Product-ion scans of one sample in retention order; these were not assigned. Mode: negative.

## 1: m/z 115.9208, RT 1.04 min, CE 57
minor (4-15%): 50.2375 / 53.9038. major (15-50%): 115.9207. dominant (>50%): 99.9259.

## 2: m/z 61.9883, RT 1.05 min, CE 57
dominant (>50%): 61.9883.

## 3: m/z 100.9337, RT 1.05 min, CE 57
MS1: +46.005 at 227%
dominant (>50%): 86.9811 / 100.9332.

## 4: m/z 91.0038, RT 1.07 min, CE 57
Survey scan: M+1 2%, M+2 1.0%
dominant (>50%): 53.3486 / 89.3158.

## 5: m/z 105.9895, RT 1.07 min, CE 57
minor (4-15%): 105.9894. dominant (>50%): 59.9964.

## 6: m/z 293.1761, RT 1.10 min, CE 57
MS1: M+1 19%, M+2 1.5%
minor (4-15%): 71.0139 / 177.0923 / 192.1160 / 205.1242 / 207.1391. major (15-50%): 96.9602 / 148.0530 / 293.1775. dominant (>50%): 220.1470 / 221.1548 / 236.1055.

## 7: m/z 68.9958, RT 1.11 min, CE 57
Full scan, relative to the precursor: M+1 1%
dominant (>50%): 68.9958.

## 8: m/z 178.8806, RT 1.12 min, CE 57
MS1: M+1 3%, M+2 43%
major (15-50%): 114.9363. dominant (>50%): 57.9756 / 178.8805.

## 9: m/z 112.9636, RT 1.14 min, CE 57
dominant (>50%): 68.9958.

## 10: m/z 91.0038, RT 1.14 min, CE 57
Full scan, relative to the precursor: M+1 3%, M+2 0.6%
dominant (>50%): 50.5753 / 65.2747 / 67.1177 / 81.4686 / 84.9588.

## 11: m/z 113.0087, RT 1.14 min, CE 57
dominant (>50%): 68.9958.

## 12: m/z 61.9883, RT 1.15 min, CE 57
dominant (>50%): 61.9883.

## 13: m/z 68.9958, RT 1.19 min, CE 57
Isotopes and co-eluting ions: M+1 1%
dominant (>50%): 68.9958.

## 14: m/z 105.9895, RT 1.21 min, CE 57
minor (4-15%): 105.9894. dominant (>50%): 59.9964.

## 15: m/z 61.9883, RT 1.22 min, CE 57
dominant (>50%): 61.9883.

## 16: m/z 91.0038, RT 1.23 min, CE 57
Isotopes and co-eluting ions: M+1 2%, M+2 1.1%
dominant (>50%): 51.6887 / 58.1284 / 58.4767 / 71.2719 / 74.8244.

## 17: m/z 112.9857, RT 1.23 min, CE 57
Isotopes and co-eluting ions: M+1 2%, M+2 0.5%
dominant (>50%): 68.9958.

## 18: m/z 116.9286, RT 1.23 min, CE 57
minor (4-15%): 73.0296. dominant (>50%): 99.9259 / 116.9286.

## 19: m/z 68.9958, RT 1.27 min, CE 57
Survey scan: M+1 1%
dominant (>50%): 68.9958.

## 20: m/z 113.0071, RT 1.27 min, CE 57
dominant (>50%): 68.9958.

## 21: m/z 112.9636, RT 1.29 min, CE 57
dominant (>50%): 68.9958.

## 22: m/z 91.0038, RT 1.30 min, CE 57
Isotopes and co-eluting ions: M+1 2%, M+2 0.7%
dominant (>50%): 50.5679 / 59.9987 / 80.9013.

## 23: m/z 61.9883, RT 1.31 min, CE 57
dominant (>50%): 61.9883.

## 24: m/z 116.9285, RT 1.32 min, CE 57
trace (<4%): 100.9262. major (15-50%): 73.0296. dominant (>50%): 99.9259 / 116.9286.

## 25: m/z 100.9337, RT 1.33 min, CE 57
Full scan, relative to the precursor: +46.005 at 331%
dominant (>50%): 83.9844.

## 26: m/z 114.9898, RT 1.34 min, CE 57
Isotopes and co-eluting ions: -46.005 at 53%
minor (4-15%): 97.9314 / 98.0249. dominant (>50%): 68.9958.

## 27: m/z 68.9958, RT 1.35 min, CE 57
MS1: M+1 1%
trace (<4%): 63.9633. dominant (>50%): 68.9958.

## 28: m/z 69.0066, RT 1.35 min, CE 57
dominant (>50%): 51.9419.

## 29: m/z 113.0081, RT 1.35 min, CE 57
dominant (>50%): 68.9958.

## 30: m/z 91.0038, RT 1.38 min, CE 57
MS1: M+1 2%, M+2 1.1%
dominant (>50%): 65.0064 / 82.1533.

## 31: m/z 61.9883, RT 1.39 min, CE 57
dominant (>50%): 61.9883.

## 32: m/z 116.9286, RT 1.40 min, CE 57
trace (<4%): 99.0087. major (15-50%): 73.0296. dominant (>50%): 99.9259 / 116.9286.

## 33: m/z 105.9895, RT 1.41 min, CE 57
minor (4-15%): 105.9895. dominant (>50%): 59.9964.

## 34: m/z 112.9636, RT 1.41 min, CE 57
dominant (>50%): 68.9958.

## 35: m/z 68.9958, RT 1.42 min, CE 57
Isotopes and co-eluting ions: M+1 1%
dominant (>50%): 68.9958.

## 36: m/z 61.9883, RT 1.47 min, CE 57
dominant (>50%): 61.9883.

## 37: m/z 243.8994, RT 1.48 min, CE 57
minor (4-15%): 103.9202 / 197.9065. major (15-50%): 243.8997. dominant (>50%): 61.9883.

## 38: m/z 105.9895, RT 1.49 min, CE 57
minor (4-15%): 105.9895. dominant (>50%): 59.9964.

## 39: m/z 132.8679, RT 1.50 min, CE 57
trace (<4%): 91.0971 / 108.1428. dominant (>50%): 132.8679.

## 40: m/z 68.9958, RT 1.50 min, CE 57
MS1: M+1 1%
dominant (>50%): 68.9958.

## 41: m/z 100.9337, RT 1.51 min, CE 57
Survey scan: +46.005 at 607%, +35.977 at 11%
dominant (>50%): 69.0320 / 84.9515 / 100.9336.

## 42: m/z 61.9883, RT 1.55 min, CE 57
dominant (>50%): 61.9883.

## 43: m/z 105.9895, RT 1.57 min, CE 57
minor (4-15%): 105.9895. dominant (>50%): 59.9964.

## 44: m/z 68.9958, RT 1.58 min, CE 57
trace (<4%): 53.8895. dominant (>50%): 68.9958.

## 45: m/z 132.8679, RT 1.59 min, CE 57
trace (<4%): 51.1100 / 53.7533 / 80.5586 / 125.0123. dominant (>50%): 132.8679.

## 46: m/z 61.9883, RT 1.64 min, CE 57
dominant (>50%): 61.9883.

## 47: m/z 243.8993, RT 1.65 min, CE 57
minor (4-15%): 103.9204 / 197.9064. major (15-50%): 243.8999. dominant (>50%): 61.9883.

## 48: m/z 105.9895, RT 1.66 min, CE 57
minor (4-15%): 105.9894. dominant (>50%): 59.9964.

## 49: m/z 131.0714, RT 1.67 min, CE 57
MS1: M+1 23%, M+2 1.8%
minor (4-15%): 69.0344. dominant (>50%): 85.0660 / 131.0714.

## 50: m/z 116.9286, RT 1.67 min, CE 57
trace (<4%): 99.0088 / 100.9261. major (15-50%): 73.0295. dominant (>50%): 99.9259 / 116.9286.

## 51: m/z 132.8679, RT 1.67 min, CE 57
trace (<4%): 60.9695 / 85.0660 / 89.9022 / 104.9072 / 114.9101. dominant (>50%): 132.8679.

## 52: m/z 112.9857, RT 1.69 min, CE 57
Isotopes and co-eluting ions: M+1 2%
dominant (>50%): 68.9958.

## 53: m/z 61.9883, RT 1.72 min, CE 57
dominant (>50%): 61.9883.

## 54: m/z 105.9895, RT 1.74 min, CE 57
minor (4-15%): 105.9892. dominant (>50%): 59.9964.

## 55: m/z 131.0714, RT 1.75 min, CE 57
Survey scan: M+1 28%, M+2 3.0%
minor (4-15%): 69.0346. major (15-50%): 131.0715. dominant (>50%): 85.0660.

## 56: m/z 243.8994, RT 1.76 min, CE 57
minor (4-15%): 103.9204. major (15-50%): 197.9067 / 243.8998. dominant (>50%): 61.9883.

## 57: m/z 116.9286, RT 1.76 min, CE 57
major (15-50%): 73.0295. dominant (>50%): 99.9259 / 116.9286.

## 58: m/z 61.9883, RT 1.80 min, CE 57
dominant (>50%): 61.9883.

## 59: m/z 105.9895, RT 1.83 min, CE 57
minor (4-15%): 105.9894. dominant (>50%): 59.9964.

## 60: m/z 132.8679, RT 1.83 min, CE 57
trace (<4%): 52.6466 / 85.0661 / 95.4765. dominant (>50%): 132.8680.

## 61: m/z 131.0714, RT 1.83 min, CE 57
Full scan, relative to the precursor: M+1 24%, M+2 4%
minor (4-15%): 53.9658 / 69.0346. dominant (>50%): 85.0660 / 131.0715.

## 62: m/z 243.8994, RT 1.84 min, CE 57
major (15-50%): 197.9066 / 243.8996. dominant (>50%): 61.9883.

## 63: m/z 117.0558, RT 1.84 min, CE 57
minor (4-15%): 99.0090 / 100.9261 / 117.0556. dominant (>50%): 73.0295 / 99.9259.

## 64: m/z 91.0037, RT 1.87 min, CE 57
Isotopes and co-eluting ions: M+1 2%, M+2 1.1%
dominant (>50%): 51.4671 / 68.0450 / 72.6580 / 78.5585 / 83.9865.

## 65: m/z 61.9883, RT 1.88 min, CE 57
dominant (>50%): 61.9883.

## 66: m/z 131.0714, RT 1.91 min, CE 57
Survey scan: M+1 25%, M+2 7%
minor (4-15%): 58.9817. major (15-50%): 58.0513. dominant (>50%): 85.0660 / 131.0712.

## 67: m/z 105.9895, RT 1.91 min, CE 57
minor (4-15%): 105.9893. dominant (>50%): 59.9964.

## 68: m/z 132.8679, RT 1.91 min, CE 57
trace (<4%): 59.0150. dominant (>50%): 132.8680.

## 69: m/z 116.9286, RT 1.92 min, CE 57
trace (<4%): 71.0504. major (15-50%): 73.0296. dominant (>50%): 99.9259 / 116.9286.

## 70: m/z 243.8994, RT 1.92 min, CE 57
minor (4-15%): 197.9067. major (15-50%): 243.8998. dominant (>50%): 61.9883.

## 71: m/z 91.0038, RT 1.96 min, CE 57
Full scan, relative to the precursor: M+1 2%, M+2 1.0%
dominant (>50%): 56.0297 / 87.4593.

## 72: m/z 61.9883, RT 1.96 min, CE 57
dominant (>50%): 61.9883.

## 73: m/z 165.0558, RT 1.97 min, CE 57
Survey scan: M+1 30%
minor (4-15%): 61.9884 / 89.9259 / 101.0397 / 117.0349 / 121.0295 / 148.0484. major (15-50%): 72.9932 / 119.0503 / 165.0560. dominant (>50%): 147.0452.

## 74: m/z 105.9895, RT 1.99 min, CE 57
minor (4-15%): 105.9895. dominant (>50%): 59.9964.

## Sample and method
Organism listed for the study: Eggerthella lenta
Acquired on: Thermo Q Exactive HF hybrid Orbitrap
Sample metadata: sample: HR_2243_TP4i_2; material: Bacterial culture supernatant; time: 56; arg group: HR; chromatography: HILIC; ACQUITY UPLC BEH Amide (150 x 2.1mm,1.7um)
Data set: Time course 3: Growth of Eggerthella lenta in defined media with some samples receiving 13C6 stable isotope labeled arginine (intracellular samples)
